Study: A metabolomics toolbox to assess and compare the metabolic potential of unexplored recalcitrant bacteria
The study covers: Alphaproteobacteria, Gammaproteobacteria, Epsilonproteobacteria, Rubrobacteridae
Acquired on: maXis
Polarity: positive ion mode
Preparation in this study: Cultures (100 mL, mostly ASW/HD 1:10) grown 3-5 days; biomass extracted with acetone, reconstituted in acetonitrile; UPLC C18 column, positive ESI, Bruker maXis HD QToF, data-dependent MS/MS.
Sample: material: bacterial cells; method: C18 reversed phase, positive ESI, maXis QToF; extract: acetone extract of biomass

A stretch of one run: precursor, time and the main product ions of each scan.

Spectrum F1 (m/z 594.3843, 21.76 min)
199.133:2 311.295:2 312.298:1 594.383:100

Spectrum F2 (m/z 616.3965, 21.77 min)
109.100:1 199.133:4 200.136:1 311.295:3 312.298:1 550.358:1 614.404:1 616.397:100

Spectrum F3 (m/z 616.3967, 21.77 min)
199.133:4 200.137:1 311.295:3 312.299:1 614.401:1 616.396:100

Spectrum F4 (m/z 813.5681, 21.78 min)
811.512:2 811.553:1 812.011:2 813.569:100

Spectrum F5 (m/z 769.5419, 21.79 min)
90.977:2 164.986:1 179.002:2 226.951:3 767.136:3 767.486:3 767.989:2 769.542:100

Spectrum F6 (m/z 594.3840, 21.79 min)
199.132:3 311.295:2 594.384:100

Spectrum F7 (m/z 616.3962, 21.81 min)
109.102:1 199.133:4 311.294:3 614.399:1 616.396:100

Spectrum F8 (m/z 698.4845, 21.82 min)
115.112:1 173.153:1 185.134:1 226.951:1 309.280:1 360.322:2 663.437:1 664.443:1 696.442:1 698.486:100

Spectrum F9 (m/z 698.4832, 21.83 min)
81.031:1 115.111:1 185.135:1 271.151:1 309.278:1 311.293:1 360.323:1 663.937:1 696.439:1 698.484:100

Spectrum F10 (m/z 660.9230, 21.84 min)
67.054:2 199.133:4 233.075:3 311.295:3 312.298:1 579.361:1 587.861:1 658.430:2 658.743:1 660.923:100

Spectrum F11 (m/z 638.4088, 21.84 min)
109.100:1 199.133:4 211.094:1 311.295:4 557.345:1 635.910:1 636.413:1 636.465:3 636.720:1 638.409:100

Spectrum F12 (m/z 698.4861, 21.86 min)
81.030:1 115.112:1 173.153:1 185.135:1 199.133:2 309.277:1 311.293:1 695.953:1 696.456:1 698.484:100

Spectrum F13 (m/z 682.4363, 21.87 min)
199.132:6 311.295:4 601.373:2 609.370:2 609.870:2 679.938:2 679.965:3 680.439:4 680.749:2 682.436:100

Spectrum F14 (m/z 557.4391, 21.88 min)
555.423:7 557.438:100

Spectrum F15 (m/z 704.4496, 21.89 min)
199.132:8 226.951:2 311.295:4 623.386:2 631.385:3 631.885:2 701.959:3 702.452:4 702.482:4 704.450:100

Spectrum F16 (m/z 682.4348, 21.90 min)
199.133:6 309.280:2 311.294:4 312.299:2 650.929:2 679.945:3 680.439:4 680.474:3 680.753:2 682.437:100

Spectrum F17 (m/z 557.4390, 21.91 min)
555.422:5 557.438:100

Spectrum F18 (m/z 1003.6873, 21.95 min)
283.263:2 309.278:2 457.361:2 721.434:2 1001.124:3 1001.632:3 1001.673:4 1003.687:100

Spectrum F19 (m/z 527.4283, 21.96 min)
457.362:12 458.366:5 525.375:2 527.427:100

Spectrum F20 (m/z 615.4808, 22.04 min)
613.429:2 613.463:2 615.479:100

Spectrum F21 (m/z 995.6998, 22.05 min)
755.493:1 993.682:47 995.698:100

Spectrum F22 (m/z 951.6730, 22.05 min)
309.278:2 949.657:27 951.672:100

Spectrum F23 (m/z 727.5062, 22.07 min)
115.112:1 173.154:1 214.155:1 309.278:2 457.361:1 725.465:2 725.512:1 725.973:1 727.506:100

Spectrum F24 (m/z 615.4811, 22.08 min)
613.429:4 613.466:3 615.480:100

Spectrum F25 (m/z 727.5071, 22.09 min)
81.031:1 173.153:1 185.134:1 199.133:1 309.279:2 662.426:1 725.451:1 725.515:1 725.958:1 727.507:100

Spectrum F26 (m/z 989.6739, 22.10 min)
199.133:2 309.279:12 310.283:3 321.243:2 337.237:5 987.623:3 987.692:19 989.673:100

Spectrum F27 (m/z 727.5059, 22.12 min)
89.059:1 115.112:1 139.074:1 173.153:1 185.134:1 309.278:1 725.470:1 725.516:1 725.970:1 727.508:100

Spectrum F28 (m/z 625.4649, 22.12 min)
623.407:4 623.901:3 625.464:100

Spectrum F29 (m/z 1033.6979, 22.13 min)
309.279:11 310.282:2 319.228:2 337.238:4 721.396:2 1031.690:4 1031.720:5 1033.699:100

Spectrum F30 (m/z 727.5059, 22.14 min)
59.049:1 81.031:1 115.112:2 173.154:1 185.134:1 214.156:1 309.278:1 724.960:1 725.457:1 727.508:100

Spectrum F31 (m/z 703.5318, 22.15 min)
226.952:3 293.212:3 309.280:3 337.237:2 701.481:10 701.515:7 701.949:2 703.533:100

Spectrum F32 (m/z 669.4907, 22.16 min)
667.427:3 667.940:2 669.491:100

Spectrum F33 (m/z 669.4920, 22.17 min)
667.429:3 669.491:100

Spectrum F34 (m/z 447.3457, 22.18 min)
321.203:4 447.344:100

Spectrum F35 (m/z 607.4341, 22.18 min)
197.079:6 530.327:11 530.824:6 538.321:10 538.824:7 605.395:10 605.422:15 605.894:9 607.432:100

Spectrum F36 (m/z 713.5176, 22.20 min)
115.111:3 173.152:3 711.447:2 711.773:2 711.961:2 713.516:100

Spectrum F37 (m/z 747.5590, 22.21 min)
745.507:11 745.542:7 745.967:3 747.557:100

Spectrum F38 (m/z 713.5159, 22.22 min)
173.154:2 711.141:2 711.442:3 711.482:3 713.515:100

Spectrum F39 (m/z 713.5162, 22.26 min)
711.475:2 711.814:2 713.516:100

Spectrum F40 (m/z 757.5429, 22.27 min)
226.952:1 687.502:2 755.465:1 755.520:2 756.019:2 757.543:100

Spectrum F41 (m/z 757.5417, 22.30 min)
687.503:1 755.525:2 756.025:1 757.543:100

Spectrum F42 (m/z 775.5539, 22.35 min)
463.252:1 775.555:100

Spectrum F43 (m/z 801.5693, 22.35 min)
226.952:2 731.529:3 732.530:1 799.578:1 801.571:100

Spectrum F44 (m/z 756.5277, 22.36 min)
59.049:1 115.112:1 173.154:2 185.135:1 756.529:100

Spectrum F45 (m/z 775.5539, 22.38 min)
463.251:1 775.554:100

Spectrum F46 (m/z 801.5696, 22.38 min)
226.951:3 731.528:2 732.534:1 799.574:2 801.571:100

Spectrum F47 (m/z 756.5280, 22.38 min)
81.031:1 115.112:1 139.074:1 173.155:2 185.135:1 214.156:1 226.953:1 621.425:1 756.529:100

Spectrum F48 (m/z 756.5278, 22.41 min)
115.112:1 173.153:1 214.156:1 226.951:1 754.552:1 756.529:100

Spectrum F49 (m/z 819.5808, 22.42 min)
507.277:1 819.581:100

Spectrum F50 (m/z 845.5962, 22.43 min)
226.951:1 233.076:2 507.276:1 643.430:4 644.435:2 775.554:6 776.556:4 843.149:2 843.595:1 845.595:100

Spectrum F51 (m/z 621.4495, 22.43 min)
211.094:6 433.346:2 485.358:1 618.931:2 619.413:7 619.437:10 619.916:3 621.449:100

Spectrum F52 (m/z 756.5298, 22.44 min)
81.031:1 115.112:1 173.154:1 185.134:1 214.154:1 226.953:1 754.553:2 756.529:100

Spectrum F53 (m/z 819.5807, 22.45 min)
507.278:1 819.581:100

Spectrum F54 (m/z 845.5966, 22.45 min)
233.077:2 507.278:1 643.432:4 644.435:2 775.556:4 776.559:2 843.153:1 845.597:100

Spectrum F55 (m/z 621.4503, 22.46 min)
211.094:5 433.342:2 619.412:6 619.439:11 619.915:5 621.450:100

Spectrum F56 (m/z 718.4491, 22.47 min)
241.105:29 271.151:49 285.131:30 329.158:28 560.315:54 568.314:100 568.815:61 569.317:27 576.311:57 576.811:27

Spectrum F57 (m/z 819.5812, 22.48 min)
507.278:1 819.581:100

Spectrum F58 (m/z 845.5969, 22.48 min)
226.952:1 233.077:2 643.433:3 775.555:2 843.157:1 843.604:1 845.598:100

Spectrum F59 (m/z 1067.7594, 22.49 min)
309.279:2 771.523:3 772.524:2 785.503:1 843.544:2 844.547:1 1065.742:17 1067.759:100

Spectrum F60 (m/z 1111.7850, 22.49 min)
309.279:2 815.545:3 816.549:2 829.529:2 830.535:2 887.574:2 943.631:2 1109.770:14 1111.783:100

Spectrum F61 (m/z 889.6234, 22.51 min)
551.304:1 819.582:18 820.585:9 821.588:4 886.632:2 887.632:6 889.624:100

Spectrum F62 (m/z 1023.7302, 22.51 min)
309.280:3 727.499:1 799.519:2 1021.718:16 1023.734:100

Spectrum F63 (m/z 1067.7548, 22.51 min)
309.280:2 771.522:3 785.501:2 843.542:2 844.545:2 1065.743:10 1067.759:100

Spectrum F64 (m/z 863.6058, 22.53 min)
551.302:1 863.606:100

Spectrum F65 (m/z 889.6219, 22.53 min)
226.951:1 551.304:1 819.579:9 820.583:4 821.584:1 886.631:3 887.635:10 889.622:100

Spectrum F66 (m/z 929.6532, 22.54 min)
305.248:2 307.263:1 309.279:3 629.353:1 863.606:30 864.610:14 865.616:2 927.669:3 928.088:1 929.653:100

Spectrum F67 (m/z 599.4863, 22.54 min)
597.398:3 597.902:4 599.485:100

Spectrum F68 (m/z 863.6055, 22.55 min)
551.303:1 863.605:100

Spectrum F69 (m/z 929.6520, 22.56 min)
305.249:2 307.262:1 309.279:2 551.301:1 863.604:25 864.609:11 865.610:1 927.671:2 929.652:100

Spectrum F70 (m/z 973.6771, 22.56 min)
305.247:3 307.263:1 309.279:5 373.182:1 673.376:2 674.380:1 689.374:1 907.631:1 971.696:3 973.679:100

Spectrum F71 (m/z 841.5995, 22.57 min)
339.325:2 365.341:2 841.599:100

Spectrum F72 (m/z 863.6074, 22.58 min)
551.304:1 863.606:100

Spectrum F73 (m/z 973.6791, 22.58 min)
305.247:1 309.279:3 321.241:1 661.380:1 801.569:1 907.634:3 908.638:1 971.690:2 973.679:100

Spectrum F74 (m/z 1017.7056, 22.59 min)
95.085:1 305.248:2 307.263:1 309.279:7 310.283:2 321.243:4 705.401:1 845.593:1 1015.717:3 1017.705:100

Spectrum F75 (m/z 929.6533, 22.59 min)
305.249:1 309.279:2 329.157:1 365.344:2 629.349:1 863.607:21 864.608:9 865.611:2 927.670:3 929.653:100

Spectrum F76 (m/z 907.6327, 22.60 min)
595.330:1 905.592:2 907.632:100

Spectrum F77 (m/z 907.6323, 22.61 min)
595.331:1 905.597:1 907.633:100

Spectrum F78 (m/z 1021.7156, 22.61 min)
199.170:1 309.279:2 727.495:1 799.519:2 1018.710:11 1019.713:15 1021.717:100

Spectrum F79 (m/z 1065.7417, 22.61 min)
309.279:2 771.522:3 772.526:1 783.488:2 843.541:3 844.550:1 1062.734:6 1063.736:12 1065.742:100

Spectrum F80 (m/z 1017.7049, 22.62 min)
199.134:1 305.250:1 309.279:12 310.283:4 321.243:8 322.247:2 705.399:1 845.597:2 1015.721:3 1017.706:100

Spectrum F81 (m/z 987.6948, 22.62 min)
283.263:1 645.447:1 705.438:1 987.695:100

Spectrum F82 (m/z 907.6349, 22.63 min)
595.331:1 905.599:1 907.634:100

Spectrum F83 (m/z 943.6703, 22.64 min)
941.605:1 943.670:100

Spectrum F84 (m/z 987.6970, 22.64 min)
705.438:1 987.697:100

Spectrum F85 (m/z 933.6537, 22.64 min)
309.279:1 595.329:2 863.608:5 864.608:3 930.656:1 931.661:3 933.654:100

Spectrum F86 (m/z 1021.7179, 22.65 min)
199.169:1 309.280:3 727.500:1 799.518:2 800.521:1 1018.711:6 1019.713:9 1021.716:100

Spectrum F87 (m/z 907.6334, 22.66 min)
595.330:1 596.334:1 907.634:100

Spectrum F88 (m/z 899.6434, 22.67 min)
71.085:1 89.060:4 133.087:5 177.113:3 221.138:1 339.327:33 340.331:3 899.645:100

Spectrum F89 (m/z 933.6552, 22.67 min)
309.279:1 595.332:1 863.610:3 864.612:2 931.645:1 933.656:100

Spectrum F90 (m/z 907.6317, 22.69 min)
595.330:1 596.334:1 907.634:100

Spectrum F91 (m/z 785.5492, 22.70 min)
81.031:1 115.112:1 173.153:1 185.134:1 196.142:1 214.156:1 271.153:1 634.358:1 642.351:1 785.550:100

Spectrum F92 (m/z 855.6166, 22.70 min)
311.294:1 339.327:4 676.447:1 853.557:1 855.617:100

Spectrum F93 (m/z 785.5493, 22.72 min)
81.032:1 115.112:1 173.154:1 185.135:1 634.353:1 783.509:1 783.559:1 785.551:100

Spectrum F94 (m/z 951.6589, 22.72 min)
639.355:1 640.361:1 949.630:3 949.718:2 951.661:100

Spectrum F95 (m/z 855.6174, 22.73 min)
339.326:2 853.556:2 853.604:2 855.617:100

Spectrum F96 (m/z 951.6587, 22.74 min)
639.356:1 640.356:1 949.627:1 949.714:1 951.660:100

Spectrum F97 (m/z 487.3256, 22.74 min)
485.358:2 487.324:100

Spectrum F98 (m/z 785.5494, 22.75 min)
81.031:1 115.112:1 139.073:1 173.153:1 185.136:1 196.144:1 214.156:1 271.152:1 783.513:1 785.549:100

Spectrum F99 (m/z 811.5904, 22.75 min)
226.952:4 776.040:2 809.667:9 811.590:100

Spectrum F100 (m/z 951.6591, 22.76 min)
639.357:2 640.360:1 949.638:1 949.715:1 951.660:100
